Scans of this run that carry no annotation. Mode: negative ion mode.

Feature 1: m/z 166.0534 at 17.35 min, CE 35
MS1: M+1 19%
strong (>30%): 79.9561 166.0535
medium (5-30%): 124.0505
weak (<5%): 65.0133 80.9639 81.0446 82.0398 90.0085 97.0396 150.0081

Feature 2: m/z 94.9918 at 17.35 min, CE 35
strong (>30%): 76.9688 94.9917

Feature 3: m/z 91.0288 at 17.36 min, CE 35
strong (>30%): 74.9895 91.0289
medium (5-30%): 50.0024 59.9660
weak (<5%): 57.0698

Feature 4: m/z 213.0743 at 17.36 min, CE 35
strong (>30%): 213.0779
medium (5-30%): 63.9612 64.9690 147.0999 149.1155
weak (<5%): 92.0493 93.0527 136.0427 141.0005 142.0041

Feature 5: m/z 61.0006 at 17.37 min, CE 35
strong (>30%): 60.9918

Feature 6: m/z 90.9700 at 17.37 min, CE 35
strong (>30%): 90.9701
medium (5-30%): 74.9895
weak (<5%): 50.0023 53.9602 59.9660 63.0377 87.9745

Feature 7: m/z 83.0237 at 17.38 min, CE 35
strong (>30%): 83.0238
weak (<5%): 65.0132 65.9882 68.0003 68.9538 68.9885 71.8893

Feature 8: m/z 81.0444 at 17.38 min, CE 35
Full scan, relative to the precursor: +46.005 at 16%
strong (>30%): 81.0446
medium (5-30%): 64.0181 65.0133
weak (<5%): 68.9177

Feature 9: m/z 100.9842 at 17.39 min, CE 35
strong (>30%): 56.9945 58.0286 60.9919 74.9926
medium (5-30%): 57.0335 58.0607 68.9964

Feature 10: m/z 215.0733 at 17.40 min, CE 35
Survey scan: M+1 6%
strong (>30%): 148.9609 215.0735
medium (5-30%): 65.9570 66.9648 143.9996 147.0998 149.1155 174.9404
weak (<5%): 144.0077 192.9510

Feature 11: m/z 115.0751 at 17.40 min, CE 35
strong (>30%): 74.9925 115.0752
medium (5-30%): 71.0126 71.0490 73.0395 97.9300
weak (<5%): 50.0510 59.0125 68.9304 68.9487

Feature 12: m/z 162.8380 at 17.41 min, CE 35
strong (>30%): 121.0508 162.8382
medium (5-30%): 56.9946 65.0132 82.0397 120.0428 120.0554 121.0394 122.9661 136.0504

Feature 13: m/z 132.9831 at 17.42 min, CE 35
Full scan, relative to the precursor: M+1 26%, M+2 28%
strong (>30%): 132.9832
medium (5-30%): 74.9925
weak (<5%): 65.0132 82.0397 91.0288 93.0001 106.0398

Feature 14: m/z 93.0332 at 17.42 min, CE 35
strong (>30%): 93.0333
weak (<5%): 65.0132 65.0384 65.9972 66.0336 73.0102 74.9895 78.8972 90.9700

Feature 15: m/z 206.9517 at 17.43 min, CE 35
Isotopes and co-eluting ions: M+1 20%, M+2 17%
strong (>30%): 206.9519
medium (5-30%): 132.9833
weak (<5%): 74.9926 126.9040 148.9612 188.9412

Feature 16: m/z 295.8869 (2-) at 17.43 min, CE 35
strong (>30%): 247.9131 269.9072 282.8953 282.9137
medium (5-30%): 74.9926 221.5005 221.5116 256.9167 273.9094 283.3976

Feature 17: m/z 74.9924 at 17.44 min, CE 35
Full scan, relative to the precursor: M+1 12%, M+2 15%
strong (>30%): 74.9925

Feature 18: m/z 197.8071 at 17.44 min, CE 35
strong (>30%): 74.9925 78.9176 90.9702 93.0332 130.0401 141.0005 157.0508 162.8383 171.0667 197.8075

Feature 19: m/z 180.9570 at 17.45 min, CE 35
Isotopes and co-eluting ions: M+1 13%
strong (>30%): 74.9925 140.9645
medium (5-30%): 158.9751 180.9571

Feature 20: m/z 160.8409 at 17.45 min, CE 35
strong (>30%): 160.8411
medium (5-30%): 80.9155
weak (<5%): 65.0133 76.9901 94.9629 119.0235 119.0603 120.9711 132.9832 134.0349

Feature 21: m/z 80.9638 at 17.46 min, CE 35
strong (>30%): 80.9639
medium (5-30%): 65.0133
weak (<5%): 64.0180 78.9577

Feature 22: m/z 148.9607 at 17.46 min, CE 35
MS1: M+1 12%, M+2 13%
strong (>30%): 74.9925 148.9609

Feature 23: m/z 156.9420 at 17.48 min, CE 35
strong (>30%): 90.9701 93.0527
medium (5-30%): 74.9925 92.0493 130.0399
weak (<5%): 78.9720 79.9799 133.9840 156.9434

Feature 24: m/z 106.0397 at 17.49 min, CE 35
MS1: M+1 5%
strong (>30%): 106.0398
medium (5-30%): 64.0180 65.0133
weak (<5%): 59.9952 79.0288 102.9222

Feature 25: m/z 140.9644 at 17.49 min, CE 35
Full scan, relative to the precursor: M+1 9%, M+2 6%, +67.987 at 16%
strong (>30%): 74.9925
weak (<5%): 63.9612

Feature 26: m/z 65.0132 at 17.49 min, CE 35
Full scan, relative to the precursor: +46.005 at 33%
strong (>30%): 65.0133
weak (<5%): 64.0054 64.9691

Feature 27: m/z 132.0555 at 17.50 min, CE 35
strong (>30%): 67.0289 91.0289 105.0446 132.0556
medium (5-30%): 64.0181 65.0133 74.9925 81.0446 93.0002
weak (<5%): 69.0664

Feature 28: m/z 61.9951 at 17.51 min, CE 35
strong (>30%): 61.9871 61.9951
weak (<5%): 60.9919

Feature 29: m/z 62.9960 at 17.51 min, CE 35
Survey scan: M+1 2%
strong (>30%): 62.9961
weak (<5%): 60.9919

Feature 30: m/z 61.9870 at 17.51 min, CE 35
strong (>30%): 61.9871 61.9952

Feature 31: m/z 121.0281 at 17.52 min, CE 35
strong (>30%): 94.9918
medium (5-30%): 93.0333 121.0284
weak (<5%): 65.9973

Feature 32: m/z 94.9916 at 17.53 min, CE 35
strong (>30%): 76.9688 94.9917

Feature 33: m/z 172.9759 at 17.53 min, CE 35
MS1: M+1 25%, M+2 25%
strong (>30%): 74.9925 132.9832 154.9588 172.9760
medium (5-30%): 90.9701 154.9470
weak (<5%): 132.0557 146.0350

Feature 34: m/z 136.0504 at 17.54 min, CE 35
strong (>30%): 136.0505
medium (5-30%): 60.9153 63.9612 67.0288 78.9579 94.0282 95.0240 96.0318 109.0397 126.9852

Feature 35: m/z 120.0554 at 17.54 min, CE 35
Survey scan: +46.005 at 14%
strong (>30%): 120.0555
medium (5-30%): 94.9918
weak (<5%): 61.9871 66.0162 66.0597 68.9363 79.0291

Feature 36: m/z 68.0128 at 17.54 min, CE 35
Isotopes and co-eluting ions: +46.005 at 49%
strong (>30%): 50.0024 68.0129
weak (<5%): 65.9974

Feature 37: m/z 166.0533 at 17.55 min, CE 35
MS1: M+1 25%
strong (>30%): 79.9561 166.0535
weak (<5%): 74.9925 80.9639 82.0399 97.0397 122.0317 124.0507

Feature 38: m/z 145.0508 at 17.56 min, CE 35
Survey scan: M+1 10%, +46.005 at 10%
strong (>30%): 118.0399 145.0510
medium (5-30%): 65.0132 77.0134 100.9245 101.0593
weak (<5%): 66.0055 140.0320

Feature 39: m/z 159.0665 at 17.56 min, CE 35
strong (>30%): 65.0133 74.9925 78.9176 106.0398 132.0556 159.0666
medium (5-30%): 76.9901 93.0527 118.0397 118.9408

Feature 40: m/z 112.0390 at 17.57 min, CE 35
strong (>30%): 112.0390
medium (5-30%): 61.0246 68.9945 69.0439 96.9146 102.9182

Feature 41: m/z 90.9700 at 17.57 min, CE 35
strong (>30%): 90.9701
medium (5-30%): 74.9895
weak (<5%): 50.0024 59.9661 64.0180 68.9355 69.9080 69.9719 73.0472

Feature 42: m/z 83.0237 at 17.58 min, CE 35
strong (>30%): 83.0238
weak (<5%): 65.0133

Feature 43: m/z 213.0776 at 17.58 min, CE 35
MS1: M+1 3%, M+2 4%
strong (>30%): 213.0779
medium (5-30%): 63.9612 64.9690 147.0998 149.1155
weak (<5%): 92.0493 93.0526 136.0427 141.0005 142.0041

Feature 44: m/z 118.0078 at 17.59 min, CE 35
strong (>30%): 64.0180 91.0288 94.9918 100.9247
medium (5-30%): 53.0009 65.0133 69.0310 74.0315 77.0134 95.9510

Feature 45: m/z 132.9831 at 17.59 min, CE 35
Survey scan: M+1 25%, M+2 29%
strong (>30%): 132.9832
medium (5-30%): 74.9925
weak (<5%): 65.0132 67.0289 82.0397 91.0289 92.0241 92.0324 93.0001 106.0398

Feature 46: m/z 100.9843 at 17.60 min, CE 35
strong (>30%): 56.9946 58.0286 60.9919 74.9926
medium (5-30%): 57.0333 59.0227 62.9340 78.9123

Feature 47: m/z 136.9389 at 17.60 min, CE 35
strong (>30%): 136.9389
weak (<5%): 65.9973 78.9577 93.0332 96.0970 109.0396 133.0860

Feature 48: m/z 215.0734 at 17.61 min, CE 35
strong (>30%): 215.0736
medium (5-30%): 65.9570 66.9648 147.0998 148.9609 149.1155 174.9404
weak (<5%): 143.9999 144.0080 192.9510

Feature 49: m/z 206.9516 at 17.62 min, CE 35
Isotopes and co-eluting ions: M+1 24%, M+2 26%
strong (>30%): 206.9518
medium (5-30%): 132.9833
weak (<5%): 74.9925 126.9039 148.9608

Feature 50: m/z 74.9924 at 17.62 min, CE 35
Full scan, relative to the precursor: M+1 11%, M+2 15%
strong (>30%): 74.9925
weak (<5%): 59.9660

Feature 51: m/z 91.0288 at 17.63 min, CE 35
strong (>30%): 74.9895 91.0289
medium (5-30%): 50.0024 59.9661
weak (<5%): 69.9766 75.9609

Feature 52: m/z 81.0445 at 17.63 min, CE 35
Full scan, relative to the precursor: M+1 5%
strong (>30%): 81.0445
medium (5-30%): 65.0132
weak (<5%): 64.0180 78.9577

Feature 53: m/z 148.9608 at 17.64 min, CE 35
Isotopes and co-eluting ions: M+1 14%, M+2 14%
strong (>30%): 74.9925 148.9609

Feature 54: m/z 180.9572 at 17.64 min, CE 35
strong (>30%): 74.9925 140.9645
medium (5-30%): 158.9751
weak (<5%): 180.9574

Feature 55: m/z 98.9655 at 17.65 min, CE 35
strong (>30%): 98.9629
medium (5-30%): 60.9395 81.9519 82.9529

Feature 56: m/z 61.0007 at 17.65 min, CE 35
strong (>30%): 60.9919

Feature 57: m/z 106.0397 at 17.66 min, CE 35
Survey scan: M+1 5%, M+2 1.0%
strong (>30%): 106.0398
medium (5-30%): 64.0180 65.0133
weak (<5%): 59.9952 72.8915 72.9737 87.9239 102.9221

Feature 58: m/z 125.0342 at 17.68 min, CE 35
strong (>30%): 65.9973 67.0288 75.0819 97.0392 125.0345

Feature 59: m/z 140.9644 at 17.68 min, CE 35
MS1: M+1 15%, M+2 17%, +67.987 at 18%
strong (>30%): 74.9926
medium (5-30%): 63.9612

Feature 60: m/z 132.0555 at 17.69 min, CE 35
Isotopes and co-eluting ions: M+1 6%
strong (>30%): 67.0289 91.0289 132.0556
medium (5-30%): 64.0180 65.0133 74.9926 77.0134 81.0446 105.0445 106.0398

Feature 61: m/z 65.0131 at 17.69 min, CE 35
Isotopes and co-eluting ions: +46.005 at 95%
strong (>30%): 65.0133
weak (<5%): 64.0054 64.9691

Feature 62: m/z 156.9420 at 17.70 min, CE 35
strong (>30%): 90.9701 93.0527
medium (5-30%): 74.9926 92.0493 130.0400
weak (<5%): 78.9721 79.9799 133.9841 156.9431

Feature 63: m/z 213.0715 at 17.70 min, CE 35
strong (>30%): 63.9612 64.9690 147.0999 149.1156
medium (5-30%): 92.0494 93.0527 136.0428 141.0006 142.0042 157.0152

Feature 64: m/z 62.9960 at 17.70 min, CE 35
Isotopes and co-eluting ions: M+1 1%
strong (>30%): 62.9961
weak (<5%): 60.9919

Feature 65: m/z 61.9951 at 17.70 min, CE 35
strong (>30%): 61.9871 61.9952
weak (<5%): 60.9919

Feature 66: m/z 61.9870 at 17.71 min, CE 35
strong (>30%): 61.9871 61.9952
weak (<5%): 60.9919

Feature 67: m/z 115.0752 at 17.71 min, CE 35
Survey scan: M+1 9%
strong (>30%): 74.9926 115.0753
medium (5-30%): 71.0128 71.0491 73.0395
weak (<5%): 59.0127 84.0986

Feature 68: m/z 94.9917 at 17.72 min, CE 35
strong (>30%): 76.9688 94.9917

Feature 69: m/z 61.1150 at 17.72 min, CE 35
strong (>30%): 60.9918

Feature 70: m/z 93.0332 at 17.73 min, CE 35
strong (>30%): 93.0333
medium (5-30%): 65.0133
weak (<5%): 65.0384 65.9973 66.0337 73.0103 74.9895 79.0577 90.9701

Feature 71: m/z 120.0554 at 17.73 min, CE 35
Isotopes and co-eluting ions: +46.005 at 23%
strong (>30%): 120.0556
medium (5-30%): 61.9871 94.9918
weak (<5%): 68.9465 72.0808 79.0289 92.0241 110.8707

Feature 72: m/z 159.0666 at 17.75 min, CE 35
strong (>30%): 74.9925 78.9176 106.0398 159.0665
medium (5-30%): 65.0133 76.9901 93.0527 118.0397 118.9408 132.0556

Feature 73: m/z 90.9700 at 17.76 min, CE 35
strong (>30%): 90.9701
medium (5-30%): 74.9895
weak (<5%): 50.0024 59.9661 62.0664 67.0033 78.9398 80.1119

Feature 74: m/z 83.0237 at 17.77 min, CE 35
strong (>30%): 83.0238
weak (<5%): 65.0133 69.0770 72.0781

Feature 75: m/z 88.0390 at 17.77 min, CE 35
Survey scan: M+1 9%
strong (>30%): 88.0391
medium (5-30%): 50.0378 52.9625 59.0155 68.9064

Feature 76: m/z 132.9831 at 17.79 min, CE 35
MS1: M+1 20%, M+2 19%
strong (>30%): 132.9832
medium (5-30%): 74.9925
weak (<5%): 65.0133 67.0289 81.0445 82.0399 91.0291 93.0001 106.0399

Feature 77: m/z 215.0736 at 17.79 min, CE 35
strong (>30%): 148.9608 215.0735
medium (5-30%): 65.9570 66.9648 147.0998 149.1154 174.9403
weak (<5%): 74.9926 143.9997 144.0079

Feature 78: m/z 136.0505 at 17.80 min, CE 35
strong (>30%): 65.0132 96.0318 106.0398 109.0396 118.0399 136.0506

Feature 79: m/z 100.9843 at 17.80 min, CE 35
strong (>30%): 56.9945 58.0286 60.9918 74.9925
medium (5-30%): 52.9670 57.0333 82.9208

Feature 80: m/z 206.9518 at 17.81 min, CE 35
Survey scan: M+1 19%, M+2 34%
strong (>30%): 206.9518
medium (5-30%): 132.9833
weak (<5%): 74.9924 148.9607 188.9411

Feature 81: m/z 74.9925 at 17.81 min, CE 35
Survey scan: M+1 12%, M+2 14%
strong (>30%): 74.9925

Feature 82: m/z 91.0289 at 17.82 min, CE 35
strong (>30%): 74.9895 91.0289
medium (5-30%): 50.0024 59.9661
weak (<5%): 64.0179

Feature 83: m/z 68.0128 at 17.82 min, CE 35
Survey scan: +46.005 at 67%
strong (>30%): 50.0024 68.0129
weak (<5%): 65.9973

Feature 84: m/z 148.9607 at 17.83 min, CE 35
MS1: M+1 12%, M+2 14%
strong (>30%): 74.9925 148.9609
weak (<5%): 75.9933 106.0398

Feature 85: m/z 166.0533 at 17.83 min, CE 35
strong (>30%): 79.9561 166.0535
medium (5-30%): 80.9639
weak (<5%): 74.9924 81.0445 82.0398 97.0394 124.0505

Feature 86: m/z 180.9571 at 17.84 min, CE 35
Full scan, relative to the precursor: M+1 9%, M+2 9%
strong (>30%): 74.9926 140.9646
medium (5-30%): 158.9753
weak (<5%): 180.9571

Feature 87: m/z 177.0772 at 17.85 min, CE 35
strong (>30%): 136.9390
medium (5-30%): 82.0398 136.9784 150.9586 177.0771
weak (<5%): 61.9871 65.0133 76.9901 78.9176 150.0664

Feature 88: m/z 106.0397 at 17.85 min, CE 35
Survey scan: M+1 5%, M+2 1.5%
strong (>30%): 106.0398
medium (5-30%): 64.0180 65.0133
weak (<5%): 59.9953 92.8954 97.1356 102.9221

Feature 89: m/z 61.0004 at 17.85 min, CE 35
strong (>30%): 60.9919

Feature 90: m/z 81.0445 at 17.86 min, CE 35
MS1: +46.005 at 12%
strong (>30%): 81.0445
medium (5-30%): 64.0181 65.0133
weak (<5%): 78.9576

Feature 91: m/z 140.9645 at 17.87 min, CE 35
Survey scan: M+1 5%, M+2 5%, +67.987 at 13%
strong (>30%): 74.9926
weak (<5%): 63.9613

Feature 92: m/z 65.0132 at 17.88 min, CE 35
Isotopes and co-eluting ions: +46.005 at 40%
strong (>30%): 65.0133
weak (<5%): 64.0055 64.9691

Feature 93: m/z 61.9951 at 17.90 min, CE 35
strong (>30%): 61.9871 61.9952
weak (<5%): 60.9919

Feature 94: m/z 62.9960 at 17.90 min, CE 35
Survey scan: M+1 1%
strong (>30%): 62.9961
weak (<5%): 60.9919

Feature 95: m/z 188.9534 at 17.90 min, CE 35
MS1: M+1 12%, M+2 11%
strong (>30%): 90.9702 150.9584 164.9386
medium (5-30%): 74.9926 76.9902 132.9835 134.9807 148.9607 168.9604
weak (<5%): 176.9379

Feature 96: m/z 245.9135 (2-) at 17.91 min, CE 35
strong (>30%): 74.9925 219.9339 232.9236
medium (5-30%): 199.9378 233.4245 241.4415 241.9401 245.9126 254.9291 338.8951

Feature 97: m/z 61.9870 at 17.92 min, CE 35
strong (>30%): 61.9871 61.9952
weak (<5%): 60.9919

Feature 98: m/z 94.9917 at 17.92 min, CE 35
strong (>30%): 76.9688 94.9917

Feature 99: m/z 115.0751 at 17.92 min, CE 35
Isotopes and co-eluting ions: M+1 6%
strong (>30%): 74.9925 115.0753
medium (5-30%): 71.0490 73.0395 89.0132
weak (<5%): 59.0127

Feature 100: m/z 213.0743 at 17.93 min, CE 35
strong (>30%): 213.0779
medium (5-30%): 63.9612 64.9690 147.0998 149.1154
weak (<5%): 92.0493 93.0526 136.0427 141.0005 142.0041

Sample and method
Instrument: Q Exactive
Study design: Stable-isotope probing of natural marine microbial communities from Puget Sound seawater spiked with 13C7,15N-labelled homarine. Particulate samples were collected over a time course (0 to 96 hours) to track homarine degradation products, with unamended seawater as control.
Treatment: 13C7,15N-labelled homarine
Dose: 90 nM
Time: 6 hours
Method: HILIC negative mode DDA
Latitude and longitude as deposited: 48.15 N, 123.01 W
Setting: Puget Sound seawater, 8 m depth, summer
Material: marine particulate matter on filter
Data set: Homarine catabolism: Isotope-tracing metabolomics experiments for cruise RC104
